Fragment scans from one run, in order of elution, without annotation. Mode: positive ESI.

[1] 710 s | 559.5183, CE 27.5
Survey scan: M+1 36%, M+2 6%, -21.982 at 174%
1. 559.5186 | 1000
2. 96.9631 | 9

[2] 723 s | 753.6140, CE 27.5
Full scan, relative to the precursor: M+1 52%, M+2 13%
1. 184.0738 | 1000
2. 86.0971 | 50

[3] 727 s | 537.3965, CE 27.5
1. 282.2798 | 1000
2. 281.2957 | 264
3. 299.3063 | 238
4. 537.3964 | 106
5. 310.3109 | 42
6. 254.2484 | 41

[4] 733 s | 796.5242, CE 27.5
1. 184.0738 | 1000
2. 796.5241 | 358
3. 167.9801 | 134
4. 86.0971 | 62
5. 185.9906 | 46
6. 753.4819 | 43

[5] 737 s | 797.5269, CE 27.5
1. 184.0738 | 1000
2. 797.5273 | 246
3. 185.0771 | 109
4. 167.9801 | 83
5. 86.0971 | 54

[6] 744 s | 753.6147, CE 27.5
1. 184.0738 | 1000
2. 86.0972 | 49
3. 81.0706 | 48
4. 95.0862 | 42
5. 362.2778 | 41
6. 361.2744 | 40

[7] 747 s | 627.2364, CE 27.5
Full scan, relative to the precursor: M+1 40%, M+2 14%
1. 239.0954 | 1000
2. 225.0433 | 709
3. 241.0918 | 589
4. 240.0954 | 569
5. 167.0558 | 430
6. 226.0431 | 357
7. 227.0399 | 357
8. 91.0581 | 291
9. 209.1030 | 231
10. 301.0588 | 229
11. 299.0623 | 223
12. 300.0625 | 220
13. 242.0919 | 217
14. 221.0845 | 172

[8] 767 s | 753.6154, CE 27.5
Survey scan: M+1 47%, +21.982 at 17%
1. 184.0738 | 1000
2. 86.0971 | 51

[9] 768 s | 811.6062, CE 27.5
1. 184.0738 | 1000
2. 86.0971 | 78
3. 146.9821 | 72

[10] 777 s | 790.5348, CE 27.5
1. 184.0738 | 1000
2. 185.0772 | 233
3. 790.5348 | 185
4. 186.0780 | 87
5. 86.0972 | 56
6. 167.9801 | 50

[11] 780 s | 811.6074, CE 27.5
1. 184.0738 | 1000
2. 86.0971 | 73
3. 146.9821 | 58

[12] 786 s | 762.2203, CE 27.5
1. 184.0738 | 1000
2. 301.0589 | 104
3. 91.0580 | 102
4. 299.0623 | 95
5. 167.0558 | 71
6. 361.0264 | 61
7. 185.0771 | 60
8. 300.0626 | 57
9. 86.0971 | 53
10. 239.0954 | 43

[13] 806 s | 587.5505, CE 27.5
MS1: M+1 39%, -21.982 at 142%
1. 587.5500 | 1000
2. 96.9649 | 7

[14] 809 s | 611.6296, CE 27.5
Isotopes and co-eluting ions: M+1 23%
1. 311.3145 | 1000
2. 310.3111 | 934
3. 282.2798 | 908
4. 283.2830 | 841
5. 299.3065 | 580
6. 300.3098 | 477
7. 327.3373 | 429
8. 328.3410 | 429
9. 281.2955 | 416
10. 310.3305 | 366
11. 282.2989 | 305
12. 65.9221 | 303
13. 309.3268 | 248
14. 566.5709 | 217

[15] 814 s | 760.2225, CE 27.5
1. 184.0738 | 1000
2. 86.0971 | 53
3. 299.0623 | 43

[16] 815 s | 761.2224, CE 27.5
1. 184.0737 | 1000
2. 185.0771 | 112
3. 86.0971 | 54

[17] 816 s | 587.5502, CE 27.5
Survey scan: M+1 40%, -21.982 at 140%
1. 587.5502 | 1000
2. 587.6471 | 7
3. 587.4526 | 7
4. 587.6282 | 5

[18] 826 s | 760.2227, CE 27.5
1. 184.0738 | 1000
2. 86.0972 | 50

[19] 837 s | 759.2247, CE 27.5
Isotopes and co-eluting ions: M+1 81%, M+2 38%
1. 184.0738 | 1000
2. 299.0622 | 99
3. 300.0627 | 57
4. 91.0580 | 55
5. 86.0971 | 54
6. 167.0557 | 49
7. 359.0291 | 47
8. 185.0772 | 45
9. 360.0294 | 43

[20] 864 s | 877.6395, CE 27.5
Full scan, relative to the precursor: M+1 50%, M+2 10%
1. 626.5861 | 1000
2. 750.5786 | 531
3. 86.0972 | 215
4. 146.9821 | 176
5. 809.6525 | 106
6. 184.0737 | 70
7. 96.9635 | 56

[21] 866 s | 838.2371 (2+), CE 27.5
1. 654.6085 | 1000
2. 357.0679 | 653
3. 301.0593 | 613
4. 184.0738 | 524
5. 239.0954 | 470
6. 565.4844 | 441
7. 778.5999 | 434
8. 358.0687 | 417
9. 779.6088 | 417
10. 359.0644 | 400
11. 226.9519 | 386
12. 146.9821 | 381
13. 655.6165 | 372
14. 653.6042 | 338

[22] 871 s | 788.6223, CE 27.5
1. 184.0737 | 1000
2. 185.0771 | 117
3. 86.0971 | 58

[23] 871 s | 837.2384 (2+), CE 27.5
1. 654.6097 | 1000
2. 653.6050 | 723
3. 778.6039 | 597
4. 358.0678 | 291
5. 357.0682 | 289
6. 777.5973 | 280
7. 301.0590 | 273
8. 146.9821 | 207
9. 239.0956 | 202
10. 652.6031 | 187
11. 356.0704 | 184
12. 299.0625 | 180
13. 355.0708 | 166
14. 300.0624 | 159

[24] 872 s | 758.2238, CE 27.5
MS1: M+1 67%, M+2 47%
1. 184.0738 | 1000
2. 299.0623 | 175
3. 359.0298 | 95
4. 167.0558 | 73
5. 91.0580 | 67
6. 239.0953 | 59
7. 86.0971 | 53
8. 225.0434 | 43

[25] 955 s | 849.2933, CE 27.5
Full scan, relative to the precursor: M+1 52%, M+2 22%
1. 239.0955 | 1000
2. 225.0434 | 663
3. 240.0954 | 397
4. 167.0559 | 395
5. 299.0624 | 299
6. 241.0918 | 289
7. 91.0581 | 257
8. 226.0428 | 240
9. 300.0627 | 220
10. 301.0588 | 201
11. 221.0848 | 190
12. 227.0398 | 189
13. 281.1428 | 185
14. 209.1029 | 180

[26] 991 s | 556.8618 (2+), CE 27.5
1. 216.9233 | 1000
2. 226.9521 | 982
3. 133.0864 | 474
4. 89.0604 | 427
5. 158.9645 | 363
6. 90.9773 | 271
7. 80.9486 | 186
8. 177.1127 | 132
9. 149.1177 | 63
10. 198.9573 | 59
11. 371.2285 | 52
12. 164.9211 | 43
13. 96.9655 | 40

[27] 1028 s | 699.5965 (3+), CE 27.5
1. 239.0954 | 1000
2. 429.3044 | 952
3. 225.0435 | 621
4. 299.0628 | 407
5. 216.9231 | 371
6. 240.0955 | 361
7. 167.0559 | 303
8. 226.9519 | 283
9. 295.1037 | 283
10. 300.0636 | 251
11. 147.0475 | 204
12. 226.0435 | 197
13. 426.3674 | 193
14. 538.4914 | 184

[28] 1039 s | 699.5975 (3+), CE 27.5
1. 239.0955 | 1000
2. 225.0433 | 702
3. 429.3044 | 645
4. 299.0629 | 547
5. 240.0954 | 457
6. 216.9232 | 408
7. 295.1032 | 274
8. 226.9522 | 261
9. 167.0557 | 260
10. 221.0850 | 222
11. 300.0630 | 203
12. 209.1029 | 185
13. 147.0477 | 181
14. 226.0438 | 177

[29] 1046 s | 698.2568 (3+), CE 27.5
1. 239.0955 | 1000
2. 225.0434 | 586
3. 299.0622 | 474
4. 295.1039 | 302
5. 369.1226 | 258
6. 167.0558 | 253
7. 221.0845 | 210
8. 281.1424 | 188
9. 209.1030 | 169
10. 425.3260 | 135
11. 551.5056 | 102
12. 285.1012 | 95
13. 149.0451 | 86
14. 313.1143 | 85

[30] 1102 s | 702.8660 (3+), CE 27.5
1. 226.9520 | 1000
2. 362.9268 | 148
3. 158.9644 | 135
4. 294.9397 | 68

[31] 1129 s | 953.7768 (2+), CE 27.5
1. 355.0706 | 1000
2. 299.0624 | 886
3. 359.0291 | 764
4. 285.0103 | 547
5. 356.0712 | 416
6. 225.0434 | 295
7. 415.1285 | 294
8. 223.0641 | 242
9. 300.0627 | 235
10. 360.0294 | 233
11. 357.0679 | 214
12. 345.0679 | 207
13. 419.0870 | 200
14. 361.0264 | 155

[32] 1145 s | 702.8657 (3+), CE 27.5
1. 226.9520 | 1000
2. 362.9269 | 172
3. 158.9644 | 130
4. 294.9402 | 46

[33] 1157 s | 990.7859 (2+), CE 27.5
1. 355.0707 | 1000
2. 299.0624 | 777
3. 359.0291 | 670
4. 285.0104 | 529
5. 356.0711 | 320
6. 415.1284 | 271
7. 225.0435 | 258
8. 360.0292 | 213
9. 345.0679 | 203
10. 223.0642 | 199
11. 419.0872 | 190
12. 300.0627 | 184
13. 167.0559 | 173
14. 357.0682 | 166

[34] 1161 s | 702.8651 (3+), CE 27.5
1. 226.9521 | 1000
2. 362.9272 | 163
3. 158.9645 | 125
4. 294.9398 | 53

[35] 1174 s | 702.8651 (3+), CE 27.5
1. 226.9520 | 1000
2. 362.9268 | 152
3. 158.9644 | 139
4. 294.9394 | 67
5. 177.1126 | 45

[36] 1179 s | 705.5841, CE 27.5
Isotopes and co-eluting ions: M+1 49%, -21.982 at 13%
1. 705.5840 | 1000
2. 96.9651 | 31
3. 96.9616 | 14
4. 453.3018 | 7
5. 158.9645 | 6
6. 90.9774 | 6
7. 681.5781 | 5

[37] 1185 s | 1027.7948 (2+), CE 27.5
1. 355.0706 | 1000
2. 299.0624 | 761
3. 359.0291 | 724
4. 285.0103 | 485
5. 356.0709 | 343
6. 415.1285 | 293
7. 225.0434 | 257
8. 360.0294 | 242
9. 345.0679 | 230
10. 300.0626 | 206
11. 419.0870 | 197
12. 223.0641 | 184
13. 357.0677 | 175
14. 429.0897 | 144

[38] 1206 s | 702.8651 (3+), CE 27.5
1. 226.9520 | 1000
2. 362.9269 | 155
3. 158.9645 | 125
4. 294.9394 | 53

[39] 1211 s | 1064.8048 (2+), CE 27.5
1. 355.0706 | 1000
2. 299.0625 | 780
3. 359.0291 | 776
4. 285.0103 | 590
5. 356.0710 | 361
6. 415.1284 | 296
7. 225.0434 | 271
8. 345.0679 | 231
9. 360.0294 | 231
10. 419.0870 | 228
11. 223.0642 | 177
12. 300.0627 | 172
13. 357.0679 | 170
14. 429.0898 | 154

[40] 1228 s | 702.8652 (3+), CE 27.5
1. 226.9521 | 1000
2. 362.9272 | 138
3. 158.9645 | 100
4. 294.9399 | 50

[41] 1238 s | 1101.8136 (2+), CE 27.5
1. 355.0707 | 1000
2. 299.0624 | 755
3. 359.0292 | 750
4. 285.0104 | 528
5. 356.0710 | 320
6. 415.1285 | 268
7. 225.0434 | 244
8. 360.0294 | 242
9. 345.0679 | 217
10. 419.0871 | 212
11. 429.0899 | 171
12. 223.0642 | 162
13. 300.0628 | 156
14. 167.0558 | 155

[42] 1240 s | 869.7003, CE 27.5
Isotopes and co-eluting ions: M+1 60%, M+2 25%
1. 613.4814 | 1000
2. 96.9647 | 807
3. 90.9773 | 664
4. 158.9645 | 463
5. 319.2248 | 449
6. 801.6923 | 346
7. 655.1102 | 320
8. 209.1415 | 297
9. 123.1175 | 279
10. 589.7499 | 274
11. 293.2093 | 260
12. 376.6985 | 260
13. 830.4851 | 260
14. 290.1579 | 251

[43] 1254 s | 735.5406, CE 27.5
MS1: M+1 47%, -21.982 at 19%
1. 735.5406 | 1000
2. 96.9654 | 36
3. 96.9622 | 32
4. 184.0739 | 25
5. 90.9775 | 20
6. 709.6170 | 16
7. 173.9582 | 15
8. 391.7063 | 14
9. 120.1164 | 14
10. 181.0374 | 13
11. 338.8329 | 12
12. 73.0050 | 11

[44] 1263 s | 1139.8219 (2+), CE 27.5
1. 355.0704 | 1000
2. 299.0623 | 753
3. 359.0290 | 750
4. 285.0103 | 587
5. 356.0709 | 398
6. 360.0291 | 320
7. 357.0676 | 304
8. 225.0434 | 290
9. 415.1283 | 263
10. 300.0625 | 235
11. 345.0677 | 227
12. 419.0869 | 225
13. 361.0261 | 213
14. 286.0104 | 165

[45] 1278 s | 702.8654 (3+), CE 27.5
1. 226.9521 | 1000
2. 362.9272 | 170
3. 158.9645 | 120
4. 294.9398 | 48

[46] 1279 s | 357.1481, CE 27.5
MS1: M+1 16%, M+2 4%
1. 357.1479 | 1000
2. 90.9774 | 63
3. 96.9645 | 60
4. 220.9357 | 52
5. 95.0863 | 50
6. 91.0581 | 37
7. 109.1015 | 23
8. 67.0551 | 22
9. 333.0295 | 20
10. 335.1586 | 20
11. 68.9334 | 19
12. 57.0709 | 18
13. 167.0558 | 18
14. 81.0709 | 17

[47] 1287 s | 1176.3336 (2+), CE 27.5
1. 355.0707 | 1000
2. 359.0292 | 763
3. 299.0625 | 736
4. 285.0105 | 576
5. 356.0712 | 367
6. 360.0294 | 290
7. 415.1286 | 277
8. 225.0435 | 265
9. 419.0872 | 252
10. 345.0679 | 235
11. 300.0625 | 214
12. 357.0681 | 212
13. 167.0560 | 159
14. 361.0262 | 149

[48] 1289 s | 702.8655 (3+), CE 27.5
1. 226.9521 | 1000
2. 158.9645 | 127
3. 362.9272 | 123

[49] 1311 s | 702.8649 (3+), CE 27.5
1. 226.9520 | 1000
2. 362.9270 | 148
3. 158.9645 | 142
4. 294.9396 | 55

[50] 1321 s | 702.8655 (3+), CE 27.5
1. 226.9521 | 1000
2. 362.9270 | 162
3. 158.9645 | 130
4. 294.9402 | 56

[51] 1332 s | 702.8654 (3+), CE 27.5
1. 226.9520 | 1000
2. 362.9271 | 176
3. 158.9645 | 165
4. 294.9397 | 57

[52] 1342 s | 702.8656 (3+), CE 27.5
1. 226.9520 | 1000
2. 158.9644 | 149
3. 362.9270 | 137
4. 294.9392 | 50

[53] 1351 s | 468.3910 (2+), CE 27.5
1. 89.0604 | 1000
2. 133.0864 | 971
3. 283.1762 | 444
4. 177.1126 | 244
5. 149.1176 | 196
6. 128.9539 | 168
7. 216.9235 | 153
8. 66.3572 | 153
9. 80.9486 | 106
10. 85.1019 | 97
11. 71.0863 | 92
12. 66.3549 | 91
13. 107.0710 | 91
14. 239.1490 | 86

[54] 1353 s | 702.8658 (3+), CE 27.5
1. 226.9521 | 1000
2. 158.9644 | 142
3. 362.9270 | 140
4. 294.9401 | 41

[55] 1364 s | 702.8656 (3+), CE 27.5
1. 226.9521 | 1000
2. 362.9272 | 138
3. 158.9645 | 134
4. 294.9395 | 60

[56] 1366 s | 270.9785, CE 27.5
1. 135.0033 | 1000
2. 96.9634 | 53

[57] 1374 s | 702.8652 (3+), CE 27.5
1. 226.9520 | 1000
2. 362.9268 | 135
3. 158.9644 | 133
4. 294.9400 | 51

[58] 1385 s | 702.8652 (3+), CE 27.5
1. 226.9520 | 1000
2. 362.9272 | 128
3. 158.9644 | 118
4. 294.9397 | 53

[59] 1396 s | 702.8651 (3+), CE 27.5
1. 226.9520 | 1000
2. 158.9645 | 136
3. 362.9272 | 136
4. 294.9399 | 48

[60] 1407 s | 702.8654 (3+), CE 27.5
1. 226.9520 | 1000
2. 158.9645 | 146
3. 362.9271 | 142
4. 294.9395 | 51

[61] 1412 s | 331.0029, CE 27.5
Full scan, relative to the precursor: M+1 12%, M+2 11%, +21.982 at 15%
1. 98.9848 | 1000
2. 159.0421 | 311
3. 176.9897 | 87
4. 174.9925 | 46
5. 80.9485 | 43

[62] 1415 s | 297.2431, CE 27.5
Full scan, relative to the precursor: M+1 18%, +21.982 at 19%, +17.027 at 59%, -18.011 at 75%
1. 297.2409 | 1000
2. 95.0862 | 859
3. 81.0706 | 809
4. 279.2321 | 799
5. 109.1018 | 712
6. 161.0188 | 643
7. 121.1017 | 615
8. 170.9622 | 581
9. 57.0708 | 407
10. 71.0864 | 390
11. 135.1173 | 389
12. 261.2223 | 374
13. 83.0863 | 360
14. 107.0862 | 347

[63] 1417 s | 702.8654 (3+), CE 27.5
1. 226.9521 | 1000
2. 362.9270 | 140
3. 158.9644 | 120
4. 294.9392 | 48

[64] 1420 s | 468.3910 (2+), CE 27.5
1. 133.0864 | 1000
2. 89.0604 | 991
3. 283.1758 | 409
4. 177.1126 | 264
5. 65.6087 | 219
6. 65.6107 | 184
7. 149.1175 | 171
8. 96.9630 | 167
9. 216.9231 | 166
10. 128.9540 | 152
11. 71.0863 | 129
12. 80.9485 | 122
13. 90.9773 | 109
14. 239.1490 | 83

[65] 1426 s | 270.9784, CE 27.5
1. 135.0032 | 1000
2. 95.0861 | 46

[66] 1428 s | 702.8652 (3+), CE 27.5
1. 226.9520 | 1000
2. 362.9270 | 158
3. 158.9645 | 146
4. 294.9395 | 51

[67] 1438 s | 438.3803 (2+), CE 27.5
1. 133.0863 | 1000
2. 89.0604 | 868
3. 239.1494 | 820
4. 65.7755 | 303
5. 80.9486 | 284
6. 216.9234 | 224
7. 90.9773 | 208
8. 107.9674 | 186
9. 158.9644 | 166
10. 177.1125 | 161
11. 149.1177 | 157
12. 151.0970 | 115
13. 96.9651 | 109
14. 195.1234 | 102

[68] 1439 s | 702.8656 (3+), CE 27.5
1. 226.9520 | 1000
2. 158.9645 | 158
3. 362.9270 | 132
4. 294.9398 | 58

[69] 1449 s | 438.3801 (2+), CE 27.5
1. 133.0864 | 1000
2. 89.0604 | 890
3. 239.1495 | 867
4. 65.8167 | 314
5. 80.9486 | 268
6. 107.9675 | 265
7. 216.9231 | 240
8. 90.9774 | 199
9. 149.1178 | 192
10. 158.9643 | 167
11. 177.1124 | 156
12. 195.1235 | 86
13. 96.9625 | 78
14. 226.9520 | 77

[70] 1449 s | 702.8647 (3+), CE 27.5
1. 226.9520 | 1000
2. 158.9644 | 126
3. 362.9269 | 122
4. 294.9399 | 56

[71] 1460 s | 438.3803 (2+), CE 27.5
1. 133.0863 | 1000
2. 89.0604 | 783
3. 239.1494 | 684
4. 80.9486 | 289
5. 90.9773 | 263
6. 65.7752 | 212
7. 107.9673 | 186
8. 216.9229 | 186
9. 177.1125 | 142
10. 158.9645 | 123
11. 149.1175 | 114
12. 96.9652 | 81
13. 151.0969 | 71
14. 195.1231 | 69

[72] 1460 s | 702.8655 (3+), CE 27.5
1. 226.9520 | 1000
2. 362.9269 | 169
3. 158.9645 | 138
4. 294.9396 | 59

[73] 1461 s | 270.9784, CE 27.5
1. 135.0032 | 1000
2. 95.0861 | 43

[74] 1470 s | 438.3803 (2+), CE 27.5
1. 133.0863 | 1000
2. 239.1493 | 729
3. 89.0604 | 646
4. 90.9773 | 217
5. 80.9486 | 216
6. 216.9233 | 211
7. 107.9674 | 203
8. 177.1124 | 156
9. 96.9646 | 132
10. 158.9647 | 132
11. 151.0968 | 123
12. 149.1175 | 122
13. 71.0864 | 97
14. 195.1234 | 86

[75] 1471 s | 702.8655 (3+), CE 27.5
1. 226.9520 | 1000
2. 362.9269 | 137
3. 158.9645 | 126
4. 294.9390 | 41

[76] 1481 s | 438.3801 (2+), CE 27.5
1. 133.0863 | 1000
2. 89.0604 | 821
3. 239.1494 | 789
4. 65.7776 | 260
5. 90.9773 | 258
6. 80.9486 | 246
7. 216.9232 | 231
8. 158.9645 | 214
9. 107.9673 | 199
10. 177.1124 | 194
11. 149.1176 | 124
12. 151.0968 | 103
13. 96.9649 | 96
14. 107.0708 | 86

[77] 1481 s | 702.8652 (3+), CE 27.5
1. 226.9520 | 1000
2. 362.9273 | 167
3. 158.9644 | 144
4. 294.9397 | 55

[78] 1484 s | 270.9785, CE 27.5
1. 135.0033 | 1000

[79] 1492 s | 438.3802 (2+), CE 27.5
1. 133.0863 | 1000
2. 89.0604 | 764
3. 239.1494 | 695
4. 80.9486 | 260
5. 65.8195 | 222
6. 90.9773 | 213
7. 177.1126 | 199
8. 216.9230 | 179
9. 149.1175 | 143
10. 158.9645 | 143
11. 151.0968 | 143
12. 107.9673 | 137
13. 195.1229 | 117
14. 96.9635 | 108

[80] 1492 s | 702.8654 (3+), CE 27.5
1. 226.9520 | 1000
2. 158.9646 | 149
3. 362.9270 | 144
4. 294.9394 | 52

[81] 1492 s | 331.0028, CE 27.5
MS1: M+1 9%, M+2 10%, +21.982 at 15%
1. 98.9848 | 1000
2. 159.0421 | 321
3. 176.9895 | 95
4. 80.9487 | 70

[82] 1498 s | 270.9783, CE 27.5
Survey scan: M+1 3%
1. 135.0032 | 1000

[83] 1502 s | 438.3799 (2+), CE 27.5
1. 133.0863 | 1000
2. 89.0603 | 806
3. 239.1494 | 801
4. 80.9485 | 309
5. 65.8203 | 261
6. 90.9772 | 220
7. 216.9231 | 219
8. 107.9674 | 210
9. 177.1125 | 152
10. 158.9646 | 148
11. 149.1175 | 120
12. 151.0967 | 118
13. 98.9196 | 95
14. 195.1232 | 81

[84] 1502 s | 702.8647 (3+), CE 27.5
1. 226.9519 | 1000
2. 158.9644 | 155
3. 362.9270 | 148
4. 294.9394 | 57

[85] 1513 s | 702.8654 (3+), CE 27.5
1. 226.9520 | 1000
2. 158.9645 | 157
3. 362.9271 | 151
4. 294.9399 | 52

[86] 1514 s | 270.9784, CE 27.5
1. 135.0033 | 1000

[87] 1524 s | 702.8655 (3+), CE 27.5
1. 226.9520 | 1000
2. 158.9645 | 144
3. 362.9269 | 141
4. 294.9394 | 45

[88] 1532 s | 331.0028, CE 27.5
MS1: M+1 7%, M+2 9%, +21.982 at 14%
1. 98.9848 | 1000
2. 159.0422 | 316
3. 176.9897 | 86
4. 80.9486 | 58
5. 174.9927 | 41

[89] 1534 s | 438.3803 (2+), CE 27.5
1. 133.0863 | 1000
2. 89.0605 | 764
3. 239.1496 | 620
4. 65.5874 | 326
5. 80.9486 | 308
6. 90.9772 | 209
7. 216.9233 | 187
8. 177.1129 | 174
9. 158.9644 | 162
10. 96.9639 | 137
11. 107.9674 | 136
12. 149.1177 | 127
13. 151.0970 | 112
14. 195.1235 | 103

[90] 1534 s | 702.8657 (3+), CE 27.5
1. 226.9521 | 1000
2. 362.9272 | 137
3. 158.9646 | 134

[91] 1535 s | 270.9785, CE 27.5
1. 135.0033 | 1000

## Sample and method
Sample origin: Homo sapiens
Acquired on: Thermo Q Exactive Orbitrap
Preparation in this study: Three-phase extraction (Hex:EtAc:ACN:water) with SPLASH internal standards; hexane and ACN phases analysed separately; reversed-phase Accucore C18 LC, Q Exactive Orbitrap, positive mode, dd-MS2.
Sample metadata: material: adipose tissue; clinical group: healthy; extract: acetonitrile phase (polar lipids); chromatography: Reversed phase; Thermo Accucore C18 (150 x 2.1mm,2.6um); extraction phase: ACN
Title: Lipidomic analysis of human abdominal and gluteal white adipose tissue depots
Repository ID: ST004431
